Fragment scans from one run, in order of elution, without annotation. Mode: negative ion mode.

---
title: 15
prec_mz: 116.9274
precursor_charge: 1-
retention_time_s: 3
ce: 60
mz: [99.924,116.927,100.925]
relInt: [100,14,9]

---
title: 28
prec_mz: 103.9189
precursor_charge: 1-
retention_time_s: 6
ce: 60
mz: [103.919,87.924,76.256,96.888,89.616,71.183]
relInt: [100,57,5,5,5,4]

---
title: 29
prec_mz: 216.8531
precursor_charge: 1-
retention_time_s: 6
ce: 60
mz: [124.890,61.987,99.924,122.892,103.852]
relInt: [100,90,56,3,2]

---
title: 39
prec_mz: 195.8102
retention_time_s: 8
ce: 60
mz: [103.919,61.987]
relInt: [100,19]

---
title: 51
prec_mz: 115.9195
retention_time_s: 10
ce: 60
mz: [99.924,97.930]
relInt: [100,3]

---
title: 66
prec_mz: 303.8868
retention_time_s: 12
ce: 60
mz: [153.474,222.941,98.425,59.509,192.048,53.519,187.416,52.658]
relInt: [100,88,82,82,80,77,76,68]

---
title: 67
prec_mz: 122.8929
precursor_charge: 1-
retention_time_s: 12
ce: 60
mz: [87.924,53.904,89.502,106.488,59.714]
relInt: [100,15,15,14,12]

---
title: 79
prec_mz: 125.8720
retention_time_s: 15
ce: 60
mz: [92.344,112.218,74.443,63.565,56.015,78.423]
relInt: [100,86,81,76,74,69]

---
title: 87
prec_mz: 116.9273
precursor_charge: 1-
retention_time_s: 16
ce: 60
mz: [99.924,116.927,100.924]
relInt: [100,14,9]

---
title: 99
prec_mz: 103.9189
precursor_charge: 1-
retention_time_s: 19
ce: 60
mz: [103.919,87.924,93.937,76.011]
relInt: [100,67,4,4]

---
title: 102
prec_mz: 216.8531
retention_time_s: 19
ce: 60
mz: [124.890,61.987,99.924,123.894,63.991,122.893]
relInt: [100,78,22,2,2,2]

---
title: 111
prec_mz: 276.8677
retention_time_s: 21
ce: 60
mz: [138.887,215.723,92.343,234.530,237.608,74.345,99.924,122.893,110.230,52.586,62.344,52.773]
relInt: [100,86,82,76,73,66,66,65,63,60,59,52]

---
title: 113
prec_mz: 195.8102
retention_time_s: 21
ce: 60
mz: [103.919,61.987]
relInt: [100,19]

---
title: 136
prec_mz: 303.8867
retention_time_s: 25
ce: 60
mz: [92.342,63.303,169.632,125.225,98.766,117.163,181.957,279.884,53.547,65.260,67.306,55.213]
relInt: [100,92,92,91,90,90,88,84,81,72,71,70]

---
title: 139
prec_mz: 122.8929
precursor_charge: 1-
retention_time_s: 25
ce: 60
mz: [87.924,79.255,59.929,78.114]
relInt: [100,16,14,13]

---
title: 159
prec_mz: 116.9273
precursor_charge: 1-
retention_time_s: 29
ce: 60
mz: [99.924,116.927,100.925]
relInt: [100,17,10]

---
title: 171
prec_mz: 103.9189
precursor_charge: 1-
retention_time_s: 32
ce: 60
mz: [103.919,87.924,91.128,73.985]
relInt: [100,65,6,5]

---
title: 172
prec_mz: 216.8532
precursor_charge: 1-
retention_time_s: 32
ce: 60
mz: [61.987,124.890,99.924,206.007,55.054]
relInt: [100,94,40,3,2]

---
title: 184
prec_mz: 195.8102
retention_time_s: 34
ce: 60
mz: [103.919,61.987]
relInt: [100,20]

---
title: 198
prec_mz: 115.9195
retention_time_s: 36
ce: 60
mz: [99.924]
relInt: [100]

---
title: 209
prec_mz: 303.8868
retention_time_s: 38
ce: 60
mz: [150.239,109.389,91.518,164.226,101.719,92.086,76.255,60.121,57.697]
relInt: [100,96,94,93,93,85,82,77,71]

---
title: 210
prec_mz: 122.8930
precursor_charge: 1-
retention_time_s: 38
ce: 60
mz: [87.924,105.935,101.644,83.342,56.731,63.387,77.856,55.882,79.580,70.044,55.430]
relInt: [100,20,19,19,18,17,17,16,16,15,14]

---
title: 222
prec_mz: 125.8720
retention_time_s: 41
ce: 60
mz: [65.754,60.020]
relInt: [100,86]

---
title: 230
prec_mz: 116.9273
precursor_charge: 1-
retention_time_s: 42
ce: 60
mz: [99.924,116.927,100.924]
relInt: [100,14,8]

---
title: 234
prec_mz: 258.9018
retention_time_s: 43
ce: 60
mz: [174.103,103.919,61.987,159.895,151.021]
relInt: [100,90,79,78,73]

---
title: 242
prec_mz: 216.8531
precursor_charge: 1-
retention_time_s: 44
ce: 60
mz: [61.987,124.890,99.924,116.927,123.893,122.893,175.789,80.975,90.876,112.144]
relInt: [100,97,52,6,5,4,4,3,3,3]

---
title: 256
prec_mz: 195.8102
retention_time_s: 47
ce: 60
mz: [103.919,61.987]
relInt: [100,19]

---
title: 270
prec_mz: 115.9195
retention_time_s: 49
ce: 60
mz: [99.924]
relInt: [100]

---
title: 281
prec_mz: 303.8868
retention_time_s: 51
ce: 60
mz: [142.838,255.180,277.913,204.426,67.289,61.271,57.318,51.838]
relInt: [100,95,94,92,78,76,69,66]

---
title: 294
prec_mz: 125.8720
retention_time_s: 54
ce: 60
mz: [110.063,96.392,92.343,96.015,70.874]
relInt: [100,96,94,90,80]

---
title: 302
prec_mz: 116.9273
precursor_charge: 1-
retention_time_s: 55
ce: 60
mz: [99.924,116.927,100.924]
relInt: [100,18,11]

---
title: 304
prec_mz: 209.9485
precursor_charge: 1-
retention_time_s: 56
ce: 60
mz: [61.987]
relInt: [100]

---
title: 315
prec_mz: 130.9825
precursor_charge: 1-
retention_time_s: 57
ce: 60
mz: [74.992,61.987,75.993,102.987,58.997,82.105]
relInt: [100,46,17,15,4,2]

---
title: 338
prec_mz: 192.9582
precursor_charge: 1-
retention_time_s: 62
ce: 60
mz: [61.987]
relInt: [100]

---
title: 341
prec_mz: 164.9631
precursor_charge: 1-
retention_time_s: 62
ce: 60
mz: [61.987,136.939,96.959,92.344,122.780,73.680,140.252,132.631,97.253,73.290,52.113,74.581,63.251,50.605,50.374]
relInt: [100,27,17,6,4,3,3,3,3,3,2,2,2,2,2]

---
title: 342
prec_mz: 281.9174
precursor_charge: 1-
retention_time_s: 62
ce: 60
mz: [61.987,92.344,236.854,104.613,76.321,59.611,51.578,203.498,132.675,211.699,77.042,70.755,54.265,89.520]
relInt: [100,6,4,4,4,4,4,4,4,4,3,3,3,3]

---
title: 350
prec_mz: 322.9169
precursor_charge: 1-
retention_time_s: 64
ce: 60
mz: [61.987,254.657,92.341,84.685,63.842,57.919,70.864]
relInt: [100,21,21,14,14,14,13]

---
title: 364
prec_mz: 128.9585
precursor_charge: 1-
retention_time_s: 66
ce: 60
mz: [61.987,92.342,57.815,54.219,51.844]
relInt: [100,6,3,3,3]

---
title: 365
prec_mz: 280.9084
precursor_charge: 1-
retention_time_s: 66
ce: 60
mz: [61.987,57.968,231.993,88.634,92.342,147.577,53.293,62.748,56.686,56.242]
relInt: [100,21,21,20,20,19,19,19,18,17]

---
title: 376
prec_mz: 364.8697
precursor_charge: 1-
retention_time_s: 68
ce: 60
mz: [61.987,215.040,208.005,282.105,113.916,152.974,234.991,60.983]
relInt: [100,16,14,13,12,12,12,12]

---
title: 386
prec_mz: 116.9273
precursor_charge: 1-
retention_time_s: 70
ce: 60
mz: [99.924,116.927,100.925]
relInt: [100,15,10]

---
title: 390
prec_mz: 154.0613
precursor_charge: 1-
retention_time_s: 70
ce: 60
mz: [93.044,67.029,80.037,114.478,90.762,54.785,55.474]
relInt: [100,19,15,14,14,13,12]

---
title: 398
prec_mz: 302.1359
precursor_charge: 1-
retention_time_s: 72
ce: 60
mz: [92.343,71.012,141.290,78.958,179.322,92.199,87.492,80.964,55.521,110.697,68.363,68.386]
relInt: [100,45,36,31,28,26,26,26,25,25,24,23]

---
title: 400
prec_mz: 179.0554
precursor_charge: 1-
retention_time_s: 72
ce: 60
mz: [59.012,71.012,154.867,170.115]
relInt: [100,44,9,7]

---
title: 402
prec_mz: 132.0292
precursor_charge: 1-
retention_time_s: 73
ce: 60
mz: [88.039,71.012,69.864,54.134,62.103,54.776,51.148,55.255]
relInt: [100,45,8,8,8,7,7,7]

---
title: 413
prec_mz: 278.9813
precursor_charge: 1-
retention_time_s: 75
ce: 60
mz: [160.068,103.018,96.930]
relInt: [100,98,93]

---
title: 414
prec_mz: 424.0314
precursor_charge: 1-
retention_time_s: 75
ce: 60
mz: [145.022,360.947,287.791,232.041,385.263,106.020,333.178,70.954,142.149]
relInt: [100,82,78,75,73,73,71,71,68]

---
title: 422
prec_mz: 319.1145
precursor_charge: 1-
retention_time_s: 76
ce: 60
mz: [71.012,79.956,78.958,100.039]
relInt: [100,84,55,54]

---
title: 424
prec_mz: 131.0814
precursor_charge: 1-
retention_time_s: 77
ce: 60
mz: [88.039,71.012,81.581,92.410,127.767,63.187]
relInt: [100,67,49,49,48,39]

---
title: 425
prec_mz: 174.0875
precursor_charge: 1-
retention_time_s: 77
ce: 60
mz: [131.082,73.028,69.884,63.970,65.933]
relInt: [100,9,8,7,7]

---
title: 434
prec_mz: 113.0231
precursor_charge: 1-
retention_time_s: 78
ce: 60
mz: [55.017,63.753]
relInt: [100,54]

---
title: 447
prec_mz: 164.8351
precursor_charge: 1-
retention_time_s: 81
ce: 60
mz: [61.987,164.836,79.956,108.936,156.810,76.997]
relInt: [100,98,81,51,43,40]

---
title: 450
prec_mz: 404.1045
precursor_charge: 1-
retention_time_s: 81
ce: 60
mz: [61.987]
relInt: [100]

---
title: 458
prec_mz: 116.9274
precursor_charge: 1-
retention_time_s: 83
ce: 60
mz: [99.924,116.927,100.924]
relInt: [100,15,8]

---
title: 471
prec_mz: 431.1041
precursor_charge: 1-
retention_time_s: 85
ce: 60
mz: [122.893,60.992,148.909,271.027,166.853,92.919,88.986,323.094,87.924,111.996]
relInt: [100,22,18,13,13,12,11,11,11,10]

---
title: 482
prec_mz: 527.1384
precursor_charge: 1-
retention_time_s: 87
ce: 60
mz: [78.958,110.984,491.453,444.734,496.055,200.048,131.941,86.030]
relInt: [100,15,4,4,4,4,3,3]

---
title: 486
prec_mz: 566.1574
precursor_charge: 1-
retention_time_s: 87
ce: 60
mz: [61.987]
relInt: [100]

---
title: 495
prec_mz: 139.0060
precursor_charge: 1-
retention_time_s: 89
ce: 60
mz: [79.956,80.037,95.060,80.964,76.978,101.921,122.055,125.029]
relInt: [100,78,24,4,4,3,2,2]

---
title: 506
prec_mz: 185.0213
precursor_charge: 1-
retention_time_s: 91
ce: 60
mz: [78.958,61.987,110.984,99.924,116.987]
relInt: [100,9,3,3,2]

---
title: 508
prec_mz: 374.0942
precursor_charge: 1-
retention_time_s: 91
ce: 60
mz: [61.987,366.093,187.039,371.377,62.075]
relInt: [100,4,4,4,3]

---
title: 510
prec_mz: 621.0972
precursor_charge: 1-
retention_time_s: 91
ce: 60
mz: [116.927,439.124,201.777,332.224,130.031,286.835]
relInt: [100,49,46,44,44,42]

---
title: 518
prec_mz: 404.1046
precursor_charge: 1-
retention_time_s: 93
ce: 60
mz: [61.987]
relInt: [100]

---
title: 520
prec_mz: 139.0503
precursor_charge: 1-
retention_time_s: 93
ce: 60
mz: [80.037,95.060,79.956,58.905,66.041]
relInt: [100,48,32,4,4]

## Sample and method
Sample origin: Rattus norvegicus
Instrument: Thermo Q Exactive Orbitrap
This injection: material: feces; treatment: normal saline (CCl4 model control); health: CCl4-induced liver fibrosis; time: 2 weeks; sample source: normal saline
Study: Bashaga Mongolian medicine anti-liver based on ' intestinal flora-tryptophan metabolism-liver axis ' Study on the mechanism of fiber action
